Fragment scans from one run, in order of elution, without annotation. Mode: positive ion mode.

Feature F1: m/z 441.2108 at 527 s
strong (>30%): 438.467 439.469
medium (5-30%): 368.394 422.435 237.112 137.057 123.046 441.214 253.110 123.119 295.160 351.178 381.185 423.435

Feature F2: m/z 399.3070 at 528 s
strong (>30%): 399.308
medium (5-30%): 123.042 209.078 195.100 179.103 122.069
weak (<5%): 123.078

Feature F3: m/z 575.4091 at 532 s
strong (>30%): 575.414
medium (5-30%): 123.041 573.406 181.083
weak (<5%): 237.110 407.174 288.164 329.156 241.028 295.114 363.177 221.116 169.086

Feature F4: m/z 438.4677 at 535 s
strong (>30%): 438.469
medium (5-30%): 368.389 422.435 237.110
weak (<5%): 179.104 109.100 209.079 251.127 123.039 181.084 436.206 122.103 191.065 163.076

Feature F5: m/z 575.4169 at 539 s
strong (>30%): 575.414
medium (5-30%): 573.396 144.080 181.083
weak (<5%): 122.028 137.059 197.081 193.081 573.306 123.080 237.115 177.089 137.095 195.096

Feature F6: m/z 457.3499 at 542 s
strong (>30%): 457.350
medium (5-30%): 123.041 209.082 193.083 112.086
weak (<5%): 197.082 153.053 123.082 121.062 455.292

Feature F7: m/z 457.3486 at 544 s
strong (>30%): 457.352
medium (5-30%): 123.042 137.058 237.108 455.263
weak (<5%): 165.052 181.090 179.069 195.097 193.088

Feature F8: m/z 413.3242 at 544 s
strong (>30%): 413.325
medium (5-30%): 123.042 209.076 165.050 121.063
weak (<5%): 95.048

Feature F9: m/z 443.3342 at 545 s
strong (>30%): 443.335
medium (5-30%): 441.317 123.041 237.108 197.079
weak (<5%): 179.066 193.082 125.022 137.058 209.079

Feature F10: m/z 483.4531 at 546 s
strong (>30%): 483.455 116.071 181.087 123.042 137.058 237.106 209.081 115.086 251.123 195.100 293.137 295.147 179.105 221.076

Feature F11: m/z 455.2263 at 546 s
strong (>30%): 123.041 267.117 181.083 193.083 195.099 261.131 323.143 453.277 179.105 237.112 107.085 209.076 149.133

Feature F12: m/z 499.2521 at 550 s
strong (>30%): 123.041 84.080 130.085 163.075 181.082 137.057 144.082 197.077 209.078 147.113
medium (5-30%): 179.067 221.117 251.086 109.064

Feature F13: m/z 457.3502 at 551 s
strong (>30%): 457.349
medium (5-30%): 137.057 123.041 195.098
weak (<5%): 123.080 121.063 235.132 109.102 181.085

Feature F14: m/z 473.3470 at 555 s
strong (>30%): 473.345 121.065 252.232
medium (5-30%): 306.220 470.361 290.208 138.092 288.211 304.231 123.041 471.339 122.067 123.077 251.127

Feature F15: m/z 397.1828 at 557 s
strong (>30%): 209.080 267.120 123.041 111.116 137.098
medium (5-30%): 165.090 137.059 81.067 181.089 223.094 193.087 269.138 123.119 121.059

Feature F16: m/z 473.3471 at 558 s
strong (>30%): 473.346
medium (5-30%): 123.042 209.076 121.064 179.105 169.087 267.131 211.088

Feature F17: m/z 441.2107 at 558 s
strong (>30%): 438.467 439.473
medium (5-30%): 368.390 123.042 441.217 179.069 181.083 423.442 197.078
weak (<5%): 193.088 237.108 121.060 439.200 109.101

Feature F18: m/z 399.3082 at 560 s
strong (>30%): 399.309
medium (5-30%): 209.079 123.079 197.075 397.326 193.083 86.062
weak (<5%): 181.045 97.066 265.105 137.054 249.114 109.100 207.099

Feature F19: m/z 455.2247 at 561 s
strong (>30%): 123.042 209.076 137.056 223.095 251.126 267.118 211.095 453.218 236.128
medium (5-30%): 181.084 165.089 207.097 281.113 267.087

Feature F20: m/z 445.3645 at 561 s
strong (>30%): 443.336 445.368
medium (5-30%): 112.087 95.061 123.043
weak (<5%): 303.769 255.118 139.077 137.060

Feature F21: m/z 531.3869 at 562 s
strong (>30%): 531.387
medium (5-30%): 529.422 123.040
weak (<5%): 529.383 197.081 211.092 445.373 337.169 529.286

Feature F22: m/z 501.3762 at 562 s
strong (>30%): 501.377
medium (5-30%): 123.042 237.110 369.182
weak (<5%): 499.365 183.061 181.084 135.113 195.062 223.096 197.080 138.065 211.091 239.127

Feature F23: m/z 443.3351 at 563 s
strong (>30%): 443.335
medium (5-30%): 197.080 223.093
weak (<5%): 181.082 441.318 123.039 440.479 237.111 163.071 209.076 269.135 281.141 261.129 137.059

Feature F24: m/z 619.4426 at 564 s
strong (>30%): 619.441 540.006
medium (5-30%): 477.991 558.018 393.969 617.473 413.978 617.431 455.987 475.994 457.989 123.041 415.974 197.072

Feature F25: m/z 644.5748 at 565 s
strong (>30%): 295.276 224.201 460.426 478.438 461.425
medium (5-30%): 479.442 644.575 225.205 296.279 238.216
weak (<5%): 123.043 197.079 462.419 209.081

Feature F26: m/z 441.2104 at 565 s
strong (>30%): 438.468 439.470
medium (5-30%): 123.042 368.390 209.079 267.123 193.083 197.078
weak (<5%): 369.394 181.084 195.097 137.056 235.131 107.088

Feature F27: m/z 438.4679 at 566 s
strong (>30%): 438.468
medium (5-30%): 368.394
weak (<5%): 209.080 123.041 267.121 163.071 265.107 107.084 251.126 179.070 309.165 223.098 165.087 177.087

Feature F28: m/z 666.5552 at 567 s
strong (>30%): 666.555

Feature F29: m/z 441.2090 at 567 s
strong (>30%): 438.468 439.470
medium (5-30%): 121.063 368.388 237.112 259.204 137.058 123.042 181.085 369.395 267.125 439.246 255.118 197.078

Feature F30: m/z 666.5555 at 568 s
strong (>30%): 666.555

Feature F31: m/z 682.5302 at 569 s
strong (>30%): 682.528
weak (<5%): 251.121 267.120 193.085

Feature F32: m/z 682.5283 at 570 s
strong (>30%): 682.530
medium (5-30%): 123.040 179.069 325.161 181.083 195.099 295.154 680.479 197.080 679.450 193.084 137.054 139.074 249.110

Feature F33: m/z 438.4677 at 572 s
strong (>30%): 438.467
medium (5-30%): 368.390
weak (<5%): 193.083 195.098 123.042 251.124 179.068 237.109 209.081 121.061 197.079 369.394 349.165 177.088

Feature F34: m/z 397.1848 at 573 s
strong (>30%): 209.079 123.041 179.070 237.107 191.102 267.124 205.083 193.082 197.079 395.174
medium (5-30%): 121.064 123.116 181.082 249.109

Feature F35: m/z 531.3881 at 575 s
strong (>30%): 531.388
medium (5-30%): 529.423 123.041
weak (<5%): 197.078 137.057 181.082 529.364 209.078 473.405 283.116 179.108 163.072 195.096 279.120

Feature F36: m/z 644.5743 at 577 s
strong (>30%): 224.201 478.438 295.275 460.428 461.425
medium (5-30%): 479.436 296.277 225.205 642.431 195.097 181.083 644.574 209.079 123.041

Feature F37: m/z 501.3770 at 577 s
strong (>30%): 501.377
medium (5-30%): 123.041 195.099 181.085
weak (<5%): 179.067 499.251 207.102 211.094 136.078 137.059 197.078 443.350 281.138 499.361

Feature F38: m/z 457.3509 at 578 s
strong (>30%): 457.350
medium (5-30%): 123.041 179.104
weak (<5%): 197.080 165.051 193.083 237.113 121.064 137.056 265.105 269.135 223.094 179.064 253.108

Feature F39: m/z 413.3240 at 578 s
strong (>30%): 413.323
medium (5-30%): 123.040 209.080 223.096 195.098 251.128 121.063
weak (<5%): 411.299 179.070

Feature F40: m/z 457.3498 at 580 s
strong (>30%): 457.352
medium (5-30%): 123.041 137.057 121.062 237.108 179.067
weak (<5%): 455.334 125.021 151.076 207.104 181.085 237.144 455.236 223.096

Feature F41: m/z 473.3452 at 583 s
strong (>30%): 473.346
medium (5-30%): 121.063 209.077 123.043
weak (<5%): 471.324 195.098 417.378 193.085 181.084 237.113 95.084 239.091

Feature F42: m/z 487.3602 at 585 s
strong (>30%): 487.361
weak (<5%): 121.066 123.041 209.080 181.087 485.359 237.146 137.060 237.110 485.257 138.097 239.088 151.071 281.131

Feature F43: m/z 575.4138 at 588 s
strong (>30%): 575.414
weak (<5%): 573.436 237.111 123.041 181.083 515.451 255.126 572.468 516.443 403.316 293.140 291.119 295.151 329.157

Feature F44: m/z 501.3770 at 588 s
strong (>30%): 501.375
medium (5-30%): 438.395 123.042 255.120 195.099 166.054 181.083 439.401
weak (<5%): 179.066 499.285 137.058 193.085 211.099 235.128

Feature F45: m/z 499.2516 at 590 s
strong (>30%): 123.041 181.083 197.079 237.109 144.080 195.097 137.057 223.096 179.067 251.124 311.143 130.047 295.147 209.077

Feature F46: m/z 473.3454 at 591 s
strong (>30%): 473.346
medium (5-30%): 123.041 209.078
weak (<5%): 195.098 181.080 471.335 137.059 311.153 211.089 470.358 418.385 297.126 341.161 371.214

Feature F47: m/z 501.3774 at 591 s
strong (>30%): 501.377
medium (5-30%): 181.084 123.041
weak (<5%): 499.364 255.123 237.109 438.399 137.057 177.088 197.081 179.067 121.062 179.106 311.149

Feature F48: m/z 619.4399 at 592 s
strong (>30%): 619.440
medium (5-30%): 540.004 477.990
weak (<5%): 413.979 393.971 617.423 475.993 558.011 123.041 255.120 197.080 311.148 193.083 541.017

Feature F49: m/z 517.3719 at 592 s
strong (>30%): 517.371
medium (5-30%): 515.445 165.055 182.082 123.043 136.076 515.361
weak (<5%): 515.331 137.056 195.099 217.121 235.134 255.118 193.079

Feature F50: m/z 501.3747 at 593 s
strong (>30%): 501.376
medium (5-30%): 130.049 197.078 123.041 237.109 148.061 181.082
weak (<5%): 137.057 195.099 499.251 84.043 438.398 499.367 499.308

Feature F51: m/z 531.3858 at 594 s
strong (>30%): 531.387
medium (5-30%): 123.041
weak (<5%): 529.424 237.108 473.414 179.103 181.084 529.370 137.056 195.098 177.090 179.068 473.381 209.079

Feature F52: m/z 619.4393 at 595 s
strong (>30%): 619.440
medium (5-30%): 540.003 617.470 558.016 477.989 455.984
weak (<5%): 123.039 413.974 393.974 237.109 617.355 137.056 475.996 617.316

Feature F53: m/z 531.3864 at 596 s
strong (>30%): 531.387
weak (<5%): 123.042 529.422 197.078 255.121 529.372 177.089 209.081 211.094 528.387 529.248 163.075 183.061 195.097

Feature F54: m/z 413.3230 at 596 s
strong (>30%): 413.324
medium (5-30%): 209.079 123.040 223.094 283.111
weak (<5%): 255.121 411.199 195.097 251.093 411.308 109.099 183.062 411.167

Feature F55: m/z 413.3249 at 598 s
strong (>30%): 413.325
medium (5-30%): 209.077 123.042
weak (<5%): 195.102 181.084 279.153 179.104 267.118 123.083 205.120 411.192 137.059

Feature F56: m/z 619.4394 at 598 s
strong (>30%): 619.439
medium (5-30%): 540.007
weak (<5%): 617.480 558.017 415.966 455.988 195.099 477.986 339.140 349.168 209.079 193.084 311.146 123.042

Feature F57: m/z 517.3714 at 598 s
strong (>30%): 517.372
medium (5-30%): 515.448 123.041 515.364
weak (<5%): 136.074 255.129 137.055 293.139 237.108 179.105 265.106 251.127 166.059 121.062

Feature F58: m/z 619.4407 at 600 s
strong (>30%): 619.440
medium (5-30%): 540.009
weak (<5%): 558.016 617.485 413.980 393.972 455.987 475.992 415.969 209.078 329.158 617.443 221.116 617.368

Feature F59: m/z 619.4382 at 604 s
strong (>30%): 619.439
medium (5-30%): 540.008
weak (<5%): 237.107 617.477 617.440 558.014 393.972 413.983 477.995 179.104 473.394 617.373 616.531 331.950

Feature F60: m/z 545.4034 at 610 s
strong (>30%): 545.402
medium (5-30%): 543.437 209.078
weak (<5%): 123.042 197.079 487.381 543.325 255.121 237.109 543.377 267.123 349.198 223.092 137.060

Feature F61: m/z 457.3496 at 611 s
strong (>30%): 457.351
weak (<5%): 197.076 237.112 123.042 137.056 195.101 181.083 209.078 179.069 193.090 455.222 455.362 454.362 106.050

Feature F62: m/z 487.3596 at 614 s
strong (>30%): 487.362
weak (<5%): 123.040 209.079 197.077 121.066 485.397 223.093 283.114 195.099 181.084 485.344 267.117 178.096 271.119

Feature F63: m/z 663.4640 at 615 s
strong (>30%): 663.466
medium (5-30%): 181.086 123.043 661.451
weak (<5%): 197.079 205.084 193.081 661.541 237.111 209.079 601.512 605.426 137.057 601.482

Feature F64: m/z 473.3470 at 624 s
strong (>30%): 473.345
medium (5-30%): 123.040 209.080
weak (<5%): 121.063 137.058 181.083 255.123 267.125 183.067 251.125 471.329 471.388 470.364 471.222

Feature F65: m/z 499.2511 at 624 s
strong (>30%): 123.040 181.085 237.109 137.059 497.412 195.099
medium (5-30%): 197.080 179.067 253.100 235.129 295.155 209.079 193.081 163.070

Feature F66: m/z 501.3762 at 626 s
strong (>30%): 501.377
medium (5-30%): 123.042
weak (<5%): 197.079 193.084 137.054 235.132 499.387 255.119 209.079 499.358 309.167 181.082 211.094 179.067

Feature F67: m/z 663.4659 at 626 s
strong (>30%): 663.465
medium (5-30%): 209.079 123.041 197.079
weak (<5%): 661.408 137.058 661.451 263.126 661.518 221.116 591.364 195.093 660.519 255.120

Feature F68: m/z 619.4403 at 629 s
strong (>30%): 619.440
medium (5-30%): 540.007 123.041 617.418
weak (<5%): 209.080 616.501 197.078 617.544 323.140 137.060 455.990 181.082 477.988 558.012

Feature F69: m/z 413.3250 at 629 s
strong (>30%): 413.325
medium (5-30%): 209.078 123.040
weak (<5%): 411.238 207.097 223.094 195.099 237.112 411.317 221.113 181.084 267.122 217.109 193.082

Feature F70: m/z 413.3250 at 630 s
strong (>30%): 413.323
medium (5-30%): 223.097 181.084 123.041 209.077
weak (<5%): 137.059 121.063 411.202 165.089 221.114 255.118 179.067 279.162 253.110

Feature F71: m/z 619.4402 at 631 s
strong (>30%): 619.439
medium (5-30%): 540.005
weak (<5%): 237.110 617.416 558.019 123.039 617.469 561.417 617.332 335.191 211.094 271.117 290.934 455.988

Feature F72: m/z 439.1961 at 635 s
strong (>30%): 209.078 237.111 123.040 177.090 437.218 235.129 121.062 368.392 193.084 381.193 179.066 195.096 251.130 191.067

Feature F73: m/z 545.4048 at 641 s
strong (>30%): 545.404
medium (5-30%): 543.471
weak (<5%): 543.388 137.057 543.433 123.041 209.079 543.316 223.084 181.085 251.096 193.083 138.065 281.138

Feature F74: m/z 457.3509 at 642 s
strong (>30%): 457.351
medium (5-30%): 123.041 193.083
weak (<5%): 209.079 183.063 237.110 181.084 197.080 455.227 267.123 223.099 295.151 269.136 455.335

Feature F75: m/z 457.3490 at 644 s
strong (>30%): 457.351
medium (5-30%): 123.042 121.063
weak (<5%): 137.059 197.079 177.091 181.084 269.137 165.051 455.338 267.122 325.162 209.077 295.153

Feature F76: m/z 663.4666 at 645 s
strong (>30%): 663.467
medium (5-30%): 661.454 123.042
weak (<5%): 181.085 209.079 661.500 295.153 335.187 323.148 329.160 379.177 179.068 193.083 137.055

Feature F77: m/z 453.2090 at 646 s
strong (>30%): 209.078 181.084 453.202 137.058 123.041 210.081 323.146 223.095 193.082 451.210 195.098 365.195 205.085 177.088

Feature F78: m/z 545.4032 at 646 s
strong (>30%): 545.404
weak (<5%): 543.477 543.386 123.042 543.431 181.083 209.080 543.312 237.112 197.079 195.102 165.052 267.126 341.144

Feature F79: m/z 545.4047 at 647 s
strong (>30%): 545.403
weak (<5%): 123.042 543.478 181.084 137.056 543.387 543.346 209.080 223.098 311.143 251.126 221.114 197.079 543.302

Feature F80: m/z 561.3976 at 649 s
strong (>30%): 561.398
medium (5-30%): 559.383
weak (<5%): 137.058 558.498 123.041 559.435 559.463 209.078 255.125 559.510 197.078 211.093 277.135 335.180

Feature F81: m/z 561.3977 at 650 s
strong (>30%): 561.397
medium (5-30%): 123.041
weak (<5%): 558.490 559.426 559.380 209.079 255.121 559.513 221.077 253.146 291.154 164.078 279.200 321.160

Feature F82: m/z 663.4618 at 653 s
strong (>30%): 663.462
medium (5-30%): 123.043
weak (<5%): 137.055 209.080 661.440 661.524 197.078 295.147 181.083 253.101 195.100 311.137 211.093 237.112

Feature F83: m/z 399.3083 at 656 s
strong (>30%): 399.308
medium (5-30%): 123.041 209.078
weak (<5%): 197.080 237.109 397.185 179.105 181.082 195.101 267.120 211.092 193.082 179.065 255.119

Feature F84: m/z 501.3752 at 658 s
strong (>30%): 501.376
medium (5-30%): 144.080 123.040 181.083 145.083 255.120
weak (<5%): 137.057 499.367 209.081 197.079 235.130 239.093 124.045 237.109

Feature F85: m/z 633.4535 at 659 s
strong (>30%): 633.453
medium (5-30%): 137.058 123.041 255.120
weak (<5%): 181.084 237.109 631.529 630.507 197.078 209.073 251.125 291.158 515.442 631.451

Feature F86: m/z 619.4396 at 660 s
strong (>30%): 619.440
weak (<5%): 137.056 617.464 617.416 123.041 197.080 311.149 221.111 179.105 617.349 309.134 251.088 329.157 540.011

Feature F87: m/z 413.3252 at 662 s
strong (>30%): 413.325
medium (5-30%): 209.079
weak (<5%): 123.042 223.096 181.084 137.056 197.077 165.054 411.196 251.085 267.121 237.109 411.315 179.105

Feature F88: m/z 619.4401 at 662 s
strong (>30%): 619.441
weak (<5%): 617.415 209.078 181.081 123.041 540.003 211.093 617.325 295.151 251.120 617.537 279.125 271.116 197.078

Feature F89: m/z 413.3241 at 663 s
strong (>30%): 413.324
medium (5-30%): 209.079 123.041 223.097
weak (<5%): 283.121 193.083 121.063 411.200 207.099 255.118 221.114 267.119 225.110 353.198

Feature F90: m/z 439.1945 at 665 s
strong (>30%): 209.079 237.110 137.056 437.222 123.041 121.062 251.126 181.082 177.090 311.148 267.116 163.074 207.097 165.054

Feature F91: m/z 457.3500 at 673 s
strong (>30%): 457.351
medium (5-30%): 123.041 137.057
weak (<5%): 181.083 455.223 235.129 197.079 255.124 195.098 179.067 237.107 209.078 267.125 251.122

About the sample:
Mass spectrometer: maXis
This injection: run type: standard; material: synthetic N-acyl amide mixture from C11:1 fatty acid; method: LC-MS/MS positive mode, maXis Q-ToF
Project: Synthetic mixtures of acyl amides
